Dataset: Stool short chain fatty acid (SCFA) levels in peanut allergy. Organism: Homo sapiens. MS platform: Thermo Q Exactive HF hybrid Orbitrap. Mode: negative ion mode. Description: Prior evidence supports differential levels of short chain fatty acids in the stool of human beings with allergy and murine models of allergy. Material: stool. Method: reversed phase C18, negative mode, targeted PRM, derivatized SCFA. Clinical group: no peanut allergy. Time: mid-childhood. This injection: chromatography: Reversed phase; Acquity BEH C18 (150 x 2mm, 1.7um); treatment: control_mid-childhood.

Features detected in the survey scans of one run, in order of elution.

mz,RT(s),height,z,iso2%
174.9975,457,1.1e4,-,-
181.0168,457,6.2e3,-,-
396.1316,457,5.8e3,-,-
252.8834,458,5.9e3,-,-
167.8359,458,2.0e4,-,-
165.8935,458,7.5e3,-,-
174.9142,458,1.5e4,-,-
237.9243,458,5.5e3,-,-
266.0784,459,6.8e3,-,-
171.0192,459,6.0e3,-,-
157.0861,459,5.8e3,-,-
222.9059,459,6.3e3,-,-
171.8310,459,7.1e3,-,-
166.9425,460,5.8e3,-,-
169.0498,460,5.3e3,-,-
289.0931,460,1.1e4,-,-
163.8965,461,2.3e4,-,-
313.0945,461,7.6e3,-,-
286.9082,461,1.0e4,-,-
187.0605,461,6.1e3,-,-
188.8870,461,5.4e3,-,-
171.8311,462,7.8e3,-,-
236.0960,462,7.2e3,-,-
236.9362,462,5.3e3,-,-
179.9020,462,5.3e3,-,-
309.8565,462,7.4e3,-,-
173.1176,462,5.7e3,-,-
398.8868,462,6.2e3,-,-
193.9261,462,6.0e3,-,-
488.8290,463,6.6e3,-,-
242.8747,463,5.8e3,-,-
190.0140,463,5.4e3,-,-
321.9426,463,6.6e3,-,-
294.0734,463,6.3e3,-,-
174.9964,463,1.4e4,-,-
235.9903,463,1.1e4,-,-
174.9155,463,6.3e3,-,-
180.9304,464,6.6e3,-,-
171.0192,464,5.4e3,-,-
330.8993,464,1.3e4,-,-
213.1128,464,7.0e3,-,-
171.1019,465,1.3e4,-,-
231.0872,465,5.6e3,-,-
222.0517,465,5.4e3,-,-
189.1126,465,6.6e3,-,-
204.9562,465,6.0e3,-,-
311.1502,465,9.2e3,-,-
241.0388,465,8.7e3,-,-
287.0446,466,1.3e4,-,-
221.0758,466,1.2e4,-,-
174.0013,466,8.6e3,-,-
420.2144,466,8.6e3,-,-
223.0280,466,7.8e3,-,-
266.0783,466,7.0e3,-,-
356.8308,466,6.1e3,-,-
376.1628,466,7.7e3,-,-
389.8918,466,5.9e3,-,-
202.9605,466,5.5e3,-,-
182.9879,467,1.5e4,-,-
283.0685,467,8.6e3,-,-
351.9011,467,6.4e3,-,-
468.8970,467,5.9e3,-,-
263.8894,467,5.6e3,-,-
193.0500,468,7.5e3,-,-
202.9178,468,5.6e3,-,-
362.9028,468,5.6e3,-,-
239.9349,468,5.4e3,-,-
196.9213,468,8.6e3,-,-
187.9412,468,7.2e3,-,-
384.8848,468,8.0e3,-,-
171.8312,468,6.5e3,-,-
344.1256,468,6.1e3,-,-
241.1080,469,5.5e3,-,-
430.9286,469,5.3e3,-,-
380.9619,470,2.4e4,-,-
382.9596,470,1.9e4,-,-
174.9142,470,1.4e4,-,-
392.8699,470,5.6e3,-,-
236.9362,470,5.5e3,-,-
320.0477,470,2.8e4,-,-
235.8615,470,9.8e3,-,-
381.9703,470,6.8e3,-,-
171.8310,470,5.9e3,-,-
329.1066,470,1.5e4,-,-
322.0448,470,8.9e3,-,-
420.0463,470,5.7e3,-,-
352.0586,471,3.2e4,-,-
365.1777,471,1.9e4,-,-
232.7637,471,9.6e3,-,-
254.1028,471,9.4e3,-,-
433.8368,471,5.4e3,-,-
301.1758,471,1.9e4,-,-
397.0215,471,1.4e4,-,-
297.0802,471,1.3e4,-,-
382.0571,471,9.1e3,-,-
160.9145,471,8.0e3,-,-
200.9190,471,7.3e3,-,-
310.0578,471,6.7e3,-,-
338.1589,471,1.7e4,-,-
370.1695,471,1.2e4,-,-
